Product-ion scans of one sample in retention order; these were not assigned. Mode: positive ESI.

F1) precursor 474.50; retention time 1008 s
135.1157:14 147.0669:11 157.1218:11 184.0734:18 195.1369:16 221.0844:11 306.2763:10 337.2740:100 338.2765:23 341.0187:27 416.3145:37 417.3136:13 429.0863:14 434.3223:11 435.3075:12 445.1182:27 449.2881:19 450.2991:10 453.2164:11 455.3067:10 456.3120:15 457.2336:12 457.3147:11 460.2802:41 461.2778:33 462.1547:11 462.2775:11 464.2878:21 465.2541:12 465.3327:25 466.3100:28 467.3036:11 467.3453:14 468.3191:11 471.2771:17 472.2780:36

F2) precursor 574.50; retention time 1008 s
104.1049:16 184.0722:9 499.2213:52 500.2236:18 501.2214:8 520.3375:10 521.3433:3 558.2923:100 559.2977:58 560.2962:32 561.3036:11 568.3394:25 569.3403:11

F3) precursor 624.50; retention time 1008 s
355.0713:4 542.3240:3 557.1646:8 558.1630:4 558.2980:12 559.3005:3 606.2931:8 607.2993:3 610.1782:6 611.1815:3 612.1816:3 614.1824:9 615.1882:5 616.1764:100 617.1819:43 618.1835:12

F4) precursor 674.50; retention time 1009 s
313.1551:11 429.0833:3 542.3199:3 557.1725:3 558.2924:13 559.3016:3 610.1427:10 611.1504:3 614.1847:9 615.1879:5 616.1770:100 617.1787:45 618.1792:13 638.1567:7 652.1283:3 654.1313:29 655.1321:8 655.3468:4 661.1751:4 661.2843:20 662.2943:6 663.4102:4 672.1451:8 674.5052:3

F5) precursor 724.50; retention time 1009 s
184.0719:20 335.3207:11 499.2188:20 558.2930:63 559.2938:29 560.2886:14 610.1360:12 611.1469:27 612.1497:15 616.1762:42 617.1876:21 654.1428:32 655.1375:100 656.1295:36 657.1268:16 673.1454:15 676.1273:10 701.1375:55 701.5601:12 702.1455:30 703.1371:11 703.3901:17 707.3159:11 707.4286:20 708.1636:11 709.4395:10 710.4210:61 711.4424:20 713.4352:10 715.3506:10 716.3927:11 717.3776:10 719.4584:13 722.1255:17 722.4493:21

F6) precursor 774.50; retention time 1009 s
184.0710:60 542.3165:22 543.3193:7 558.2876:66 559.2925:22 560.2941:12 616.1670:39 617.1713:11 733.4443:7 751.4546:18 752.4811:10 755.3848:7 757.3779:18 758.2278:22 758.3732:11 758.5649:100 759.3886:16 759.5585:51 760.2099:15 760.5654:14 761.0454:7 761.2034:16 761.4221:10 762.4335:15 763.4901:9 764.3801:12 765.4433:11 766.1132:8 766.4040:9 767.4700:8 768.3268:8 769.3065:8 770.5079:14 772.2615:7

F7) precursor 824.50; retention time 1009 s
184.0747:7 355.0690:8 499.2259:13 520.3439:7 542.3140:46 543.3183:15 558.2937:100 559.3017:28 560.2901:10 616.1833:35 617.1697:12 654.1320:19 801.4168:9 803.4047:14 804.5308:11 806.4401:8 806.5244:7 806.5656:24 807.5519:10 807.6016:10 808.0067:7 808.5657:20 809.3794:17 811.5782:7 812.5446:13 813.4752:14 815.1815:9 816.4619:15 817.4597:7 819.4241:7 820.2928:7 820.5148:31 821.5323:22 822.2595:7 822.5349:13 824.5085:7

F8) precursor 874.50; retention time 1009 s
500.2286:4 542.3174:53 543.3238:15 544.3328:5 558.2968:100 559.3001:29 560.2952:14 561.3130:4 616.1718:21 617.1866:10 846.5651:4 853.3886:4 853.4707:4 856.0005:4 856.5578:4 857.4998:8 858.4703:7 858.5671:4 859.4623:6 859.6902:4 861.4717:4 862.4117:7 862.5807:4 863.3751:4 863.4584:5 864.4222:4 865.4001:9 866.5496:3 867.5245:3 868.4095:3 868.8322:4 870.5449:5

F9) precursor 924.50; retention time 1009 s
499.2192:6 520.3401:10 542.3244:47 543.3260:10 558.2997:100 559.3029:33 560.2956:12 616.1768:28 617.1804:11 654.1336:7 902.8173:6 904.5108:6 908.3250:6 908.4502:6 908.5743:6 908.8403:6 909.2957:6 909.5767:5 910.8947:7 911.3750:5 911.9620:12 913.4846:7 913.9857:8 918.4510:6 918.8768:5 920.4901:8 921.5023:5 921.9943:8 922.4560:5 922.5706:5

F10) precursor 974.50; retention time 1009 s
520.3326:23 521.3459:7 542.3186:38 543.3220:14 544.3393:5 554.2081:6 558.2944:100 559.2918:35 560.2935:15 616.1795:13 617.1847:10 654.1308:11 918.1520:6 954.3529:6 955.6100:6 955.8046:6 957.5057:5 959.3312:6 960.5717:8 963.3526:5 964.3493:10 965.3307:7 965.5361:5 965.5978:7 966.3425:12 967.3510:5 968.5417:6 969.4140:6 969.5635:5 972.3957:5 972.5938:6

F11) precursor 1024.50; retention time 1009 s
499.2227:7 520.3343:31 521.3456:10 542.3235:32 543.3246:5 558.2937:100 559.2966:33 560.2941:18 616.1747:19 617.1830:9 1003.4074:6 1006.5562:5 1006.6199:4 1007.4689:5 1008.3553:7 1008.5409:6 1009.3215:4 1010.3480:6 1010.6182:6 1012.3764:8 1013.5838:6 1015.3837:5 1015.5679:6 1016.5730:4 1017.4488:4 1017.5748:4 1018.4020:4 1020.3812:5 1020.5518:5 1022.6305:8

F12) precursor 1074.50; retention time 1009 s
499.2264:7 520.3423:11 521.3255:4 542.3159:28 543.3340:8 558.2919:100 559.2985:39 560.2936:12 606.3017:4 616.1738:13 617.1956:8 1052.5751:6 1056.5538:4 1057.5468:5 1058.5787:10 1059.5969:5 1061.6561:37 1062.4166:5 1062.6553:27 1063.6605:22 1064.3844:7 1064.6439:9 1064.6893:4 1065.4176:4 1068.4873:8 1069.5393:6 1070.3209:5 1071.4700:5 1071.7682:4 1072.5006:5

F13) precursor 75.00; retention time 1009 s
52.9993:10 53.0373:3 59.0484:100 60.0508:12 60.0809:5 61.0375:17 68.0518:4 69.0425:18 70.0648:5

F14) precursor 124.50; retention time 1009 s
53.0388:3 55.0199:5 55.0540:6 56.0493:4 58.0643:64 59.0486:14 59.0728:19 60.0477:5 61.0360:3 65.0377:18 67.0525:4 70.0643:4 72.0811:10 73.0626:13 77.0403:6 79.0535:4 80.0536:6 81.0419:5 91.0556:6 93.0587:5 94.0614:8 103.0539:4 103.9554:3 105.0737:4 106.0700:4 107.0729:9 108.0846:10 109.0110:10 113.1111:7 114.0661:5 114.0933:3 118.0872:100 119.0899:7 121.0299:14 121.0886:3 122.0968:9

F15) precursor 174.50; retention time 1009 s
55.0537:9 57.0691:13 73.0656:10 81.0679:12 84.0799:9 89.0612:10 91.0537:12 93.0655:19 102.0916:10 105.0709:16 107.0489:17 107.0838:10 112.8973:13 117.0591:10 119.0864:11 120.0810:8 130.0666:16 132.0757:16 133.0640:14 135.0448:40 135.1057:16 149.0246:26 150.0314:10 151.1191:9 152.0608:11 158.1014:23 158.1548:100 159.1603:10 161.1019:11 163.0380:15 163.1260:8 164.1163:16 165.0700:17 170.0965:12 171.1049:12 172.1070:10

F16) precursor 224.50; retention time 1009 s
55.0531:16 73.0631:16 77.0390:15 91.0528:22 93.0686:25 95.0842:16 109.0992:17 119.0836:15 121.0277:18 121.0992:19 129.0691:16 131.0872:20 133.0976:16 141.0018:16 143.0850:17 145.0991:26 147.1124:20 149.0223:100 149.1339:15 153.1254:17 159.0642:34 165.0563:24 173.0836:23 177.0545:20 189.1599:18 205.1571:100 206.1595:25 207.1706:30 209.1504:19 211.2059:17 214.0907:19 215.1365:16 217.1079:23 219.1751:35 220.1800:47 222.1131:25

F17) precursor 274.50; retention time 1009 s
121.0272:5 149.0229:100 150.0264:12 201.0452:3 205.0871:8 209.1510:4 251.1652:8 256.3025:10 270.3149:21 271.3199:3

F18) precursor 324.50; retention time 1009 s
81.0696:14 95.0857:15 109.0640:19 133.0960:11 135.1161:11 153.0536:17 165.0908:77 181.0500:100 199.0597:20 199.1695:11 203.1062:21 255.1236:62 256.1296:11 263.2003:15 265.2167:19 267.1909:11 273.1927:13 275.2030:34 281.2434:16 283.1730:24 285.2061:25 287.1998:13 293.2089:40 295.2247:15 301.1411:12 301.1823:49 302.2845:29 304.2991:29 305.2111:12 307.2413:26 311.2130:18 312.1947:14 312.3251:23 314.3426:22 320.2983:11 321.2814:22

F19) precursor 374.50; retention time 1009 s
59.0472:20 85.0263:17 115.1101:9 129.0582:7 133.0988:7 149.0226:26 165.0898:16 173.1529:33 206.1549:13 283.1708:6 301.1776:7 313.2393:8 325.2437:7 327.2424:7 331.2481:12 333.2067:23 334.2095:11 341.0894:7 350.2768:7 351.1818:22 352.1857:7 355.0970:14 355.2565:9 357.2772:18 358.2895:8 363.2540:7 365.1630:7 365.2910:75 366.2953:21 367.1528:46 367.2338:10 368.1662:12 370.2967:8 371.2390:18 371.3230:8 372.3089:100

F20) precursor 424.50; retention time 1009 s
185.1214:15 323.2751:23 337.2523:23 341.2873:24 355.2648:48 356.2696:14 357.2786:84 358.2795:23 363.2535:8 369.2804:46 370.2831:9 373.2696:27 374.2753:10 375.2912:11 384.0795:9 387.2862:19 388.3026:9 389.2724:9 391.2983:12 395.3186:9 403.2458:54 404.2509:9 405.2989:10 407.1228:9 407.2903:11 408.3103:35 409.2563:9 409.3192:23 410.3274:24 413.2730:19 414.3042:14 415.2825:11 416.3165:100 417.3133:42 421.2319:11 422.3250:37

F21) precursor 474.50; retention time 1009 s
147.0632:13 157.1187:15 184.0706:17 195.1365:19 221.0813:13 337.2729:100 338.2791:16 341.0146:21 416.3146:26 417.3192:14 418.3088:11 429.0864:27 429.3088:12 435.3183:13 445.1140:49 446.1181:19 449.2825:22 453.2921:16 456.3100:16 457.2434:12 459.1797:17 459.3243:13 460.2766:65 461.2788:45 462.1574:14 462.3126:16 463.1564:11 463.2952:19 464.3376:13 465.2665:13 465.3301:48 466.3149:40 467.3278:22 468.3187:11 471.2683:31 472.2784:41

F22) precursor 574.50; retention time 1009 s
104.1050:19 184.0724:7 499.2194:46 500.2236:15 501.2225:8 520.3370:9 558.2925:100 559.2966:61 560.2945:31 561.3003:11 562.2939:4 568.3363:22 569.3420:10

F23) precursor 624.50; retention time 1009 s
355.0714:4 542.3203:6 557.1664:9 558.1682:4 558.2991:14 559.2969:5 606.2983:7 607.2963:4 610.1777:5 611.1827:5 614.1829:8 615.1837:5 616.1782:100 617.1810:91 618.1843:11

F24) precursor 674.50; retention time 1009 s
313.1553:12 429.0877:4 455.1719:3 457.1923:4 557.1694:4 558.2932:11 610.1390:11 611.1470:4 614.1774:9 616.1774:100 617.1814:44 618.1774:13 638.1578:4 639.1649:4 654.1353:35 655.1368:11 657.3378:3 661.2885:20 662.2890:7 663.3018:4 672.1569:8

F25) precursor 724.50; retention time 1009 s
184.0760:21 341.3484:12 499.2233:14 513.3793:12 542.3268:11 558.2949:93 559.3039:39 560.3055:15 611.1511:24 616.1774:48 617.1789:17 654.1310:33 655.1346:100 656.1340:28 657.1423:17 672.1356:11 673.1493:19 701.1348:47 701.2515:12 701.4406:18 701.5588:13 702.1467:38 702.3419:11 703.5789:15 705.5444:13 706.1675:17 707.2748:13 707.4563:16 708.1634:15 710.4169:43 711.4171:14 715.3825:11 720.4471:14 722.4366:36

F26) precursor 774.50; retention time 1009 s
184.0731:67 499.2208:13 542.3252:9 558.2931:97 559.3008:31 616.1726:29 617.1658:12 699.2640:11 737.4519:13 752.4888:14 754.5124:12 755.3737:15 756.5502:13 757.3889:20 757.5411:10 758.2228:18 758.5723:100 759.3755:16 759.5698:61 760.2105:14 760.4136:15 760.5758:25 761.3973:10 761.5732:9 762.2155:12 762.5240:14 763.4211:10 765.3295:12 768.1027:9 768.5278:10 770.5047:11 771.3813:17 771.5339:16

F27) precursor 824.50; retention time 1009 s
184.0741:10 499.2187:16 542.3248:51 543.3271:11 558.2951:100 559.3000:34 560.2967:19 616.1788:33 617.1786:15 654.1293:22 801.4061:9 802.3633:7 804.4227:15 804.5510:8 805.5220:10 806.5609:19 807.3662:8 807.5538:24 808.5693:21 810.5192:13 811.3239:9 811.4801:9 812.5215:7 814.4644:15 816.4838:19 817.4046:11 817.4857:12 818.3347:9 818.4911:19 819.3781:9 820.2727:7 820.5192:22 820.6249:9 821.5210:22 822.3102:9 822.5538:15

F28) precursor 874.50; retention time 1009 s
483.2462:6 499.2167:11 520.3466:6 538.2491:5 542.3221:46 543.3278:17 558.2950:100 559.2975:33 560.2964:12 561.2984:8 616.1743:25 617.1783:9 618.1807:6 852.5640:6 852.7811:6 854.2225:7 854.4578:6 855.3051:7 855.4601:6 855.5649:6 856.5382:7 858.3988:8 858.4528:8 858.5345:9 859.4663:7 861.4927:7 862.6077:9 864.5027:6 868.0182:8 870.3188:5 871.3591:8 872.4897:5

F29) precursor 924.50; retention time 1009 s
499.2115:6 520.3380:10 521.3451:4 542.3187:33 543.3215:11 558.2932:100 559.2906:44 560.2952:13 582.3063:4 616.1755:27 617.1797:11 654.1368:8 902.4523:4 903.4308:4 903.5118:4 903.9694:4 905.5114:5 906.4954:7 907.4733:5 908.2643:4 908.4774:6 909.5236:7 910.4212:5 912.5056:5 914.0029:4 915.2691:4 915.9548:5 916.4847:6 917.5021:8 917.9941:4 918.5034:6 919.5875:6 920.4377:6 921.3661:6 921.5618:5 922.3298:6

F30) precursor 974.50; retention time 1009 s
499.2155:4 516.2468:4 520.3369:18 521.3372:6 542.3185:48 543.3200:14 544.3237:5 558.2927:100 559.2936:38 560.2917:18 582.2955:3 616.1685:14 617.1826:5 654.1230:5 821.2943:4 950.6018:4 951.4482:6 952.3801:4 952.5662:5 954.5599:6 955.3817:3 956.4270:6 956.7964:4 957.4279:6 959.3647:3 962.4062:4 962.6220:3 963.3544:3 964.3395:7 964.6396:6 965.3178:6 965.3783:6 966.5604:4 967.2476:4 970.5372:4 972.8512:3

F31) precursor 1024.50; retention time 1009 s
520.3359:30 521.3471:12 542.3196:26 543.3224:8 544.3324:3 558.2928:100 559.2986:41 560.2917:17 561.2935:3 582.2938:4 616.1689:16 617.1838:5 618.1694:4 1002.3131:4 1002.6311:4 1003.4694:5 1004.4534:4 1006.6078:4 1008.5675:4 1008.6255:3 1009.6108:4 1013.6230:4 1016.4987:5 1016.6392:4 1018.5051:5 1019.4575:4 1020.5615:3 1021.2802:4 1021.4346:4 1022.6181:3 1024.5001:3

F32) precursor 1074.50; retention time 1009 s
499.2270:8 520.3416:6 521.3423:5 542.3221:24 543.3294:7 558.2984:100 559.2993:34 560.2998:12 561.3036:5 582.2920:4 616.1793:17 617.1791:6 1051.2777:4 1051.4565:5 1052.4399:4 1054.6371:4 1057.4510:4 1059.6128:8 1060.5710:5 1061.3582:4 1061.6423:53 1062.4656:4 1062.6608:33 1063.4525:4 1063.6722:18 1064.4823:5 1064.6808:17 1065.5488:5 1065.6813:9 1069.5479:5 1071.4717:4 1072.4640:5 1072.5925:5

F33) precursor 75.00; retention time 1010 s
53.0009:13 53.0396:5 58.0633:4 59.0483:100 60.0456:14 60.0795:12 61.0377:6 67.0525:3 69.0430:16 70.0640:9 72.0811:10

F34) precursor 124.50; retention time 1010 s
51.0229:3 55.0159:4 55.0556:4 58.0302:5 58.0651:71 59.0486:24 59.0725:19 60.0472:5 65.0382:22 69.0685:3 70.0633:7 72.0811:13 73.0659:14 77.0386:11 78.0377:4 79.0539:5 80.0490:5 81.0697:9 85.0508:4 86.0600:4 91.0546:9 93.0553:16 106.0653:5 108.0782:6 109.0104:6 109.0641:7 110.0649:4 114.0931:4 115.0568:10 116.0631:5 118.0864:100 119.0908:10 120.0791:7 121.0285:9 121.1010:6 122.0947:11

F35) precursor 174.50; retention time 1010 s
55.0544:15 57.0714:24 59.0506:12 65.0390:18 67.0534:15 73.0660:14 77.0378:14 79.0535:15 81.0705:12 88.0212:16 91.0546:23 93.0682:15 102.0914:13 105.0695:21 107.0514:29 107.0789:15 109.0646:21 109.1029:15 117.0640:13 121.0319:23 129.0682:12 130.0667:29 133.0680:22 135.0466:35 135.0996:24 141.9605:13 149.0248:47 149.1147:19 151.1112:13 157.0846:17 158.1520:100 162.1104:17 163.0374:15 163.1196:16 170.1009:17 171.1136:16

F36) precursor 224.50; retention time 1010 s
73.0619:13 77.0385:18 81.0705:13 91.0549:32 93.0702:23 95.0842:15 117.0698:13 121.1013:15 131.0892:16 140.9976:17 145.0984:17 146.0730:12 149.0229:100 151.0619:21 155.0669:14 157.0989:16 159.0627:44 161.0955:25 162.0652:14 165.0544:33 175.0897:14 177.0516:20 189.1616:29 203.1419:13 205.1555:76 206.1256:14 206.1596:18 207.1580:19 209.1519:19 210.0926:14 214.0894:18 214.2530:14 217.1068:18 219.1759:20 220.1744:28 222.1139:13

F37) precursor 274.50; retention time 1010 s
57.0694:4 121.0300:3 149.0230:100 150.0275:14 167.0675:3 201.0483:4 205.0860:6 256.2996:8 270.3162:16 271.3202:3

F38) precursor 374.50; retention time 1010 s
59.0494:25 85.0281:14 115.1118:13 119.0501:7 133.0981:10 147.0682:7 149.0240:31 157.1035:7 165.0918:17 173.1532:31 206.1548:11 279.1594:7 279.2325:11 301.1852:9 313.2362:10 317.2503:8 331.2527:13 333.2068:31 334.2091:13 339.2381:8 351.1897:30 352.2367:8 355.1096:10 355.2721:11 357.2162:9 357.2805:21 358.2656:8 363.1952:14 364.1357:7 365.2902:88 366.2939:28 367.1533:52 368.1631:15 369.2379:8 371.2322:12 372.3122:100

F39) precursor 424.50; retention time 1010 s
135.1160:11 161.1327:10 185.1252:9 227.1735:10 257.0897:14 319.2377:11 323.2672:15 337.2505:16 341.2805:23 355.2623:44 356.2594:13 357.2755:81 358.2820:30 369.2752:41 370.2819:9 373.2700:31 375.2841:11 387.2893:26 388.2985:13 389.2795:14 390.3035:9 397.3054:13 403.2433:64 404.2465:11 405.2435:17 405.3006:9 408.3088:32 409.1903:10 409.3210:29 410.3237:26 413.2949:21 414.3029:10 415.2730:16 416.3145:100 417.3103:25 422.3245:38

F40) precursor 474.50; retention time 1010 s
135.1151:13 147.0654:16 157.1201:14 184.0707:24 195.1357:16 306.2762:12 337.2712:100 338.2735:26 341.0134:43 342.0150:13 369.1215:14 413.2969:14 416.3094:16 429.0878:22 430.0843:16 445.1195:32 445.3171:13 446.1186:14 447.1130:13 449.2857:14 453.2088:12 454.3192:20 456.3096:20 457.2425:18 459.2882:13 460.2779:47 461.2677:56 464.2987:14 465.3413:29 466.3230:38 467.2081:12 467.3370:20 468.3486:20 470.3363:12 471.2608:13 472.2762:22

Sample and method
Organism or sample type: Homo sapiens
Mass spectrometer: TripleTOF 5600+
Sample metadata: material: serum; method: SWATH positive mode; clinical group: NASH with hepatocellular carcinoma
Title: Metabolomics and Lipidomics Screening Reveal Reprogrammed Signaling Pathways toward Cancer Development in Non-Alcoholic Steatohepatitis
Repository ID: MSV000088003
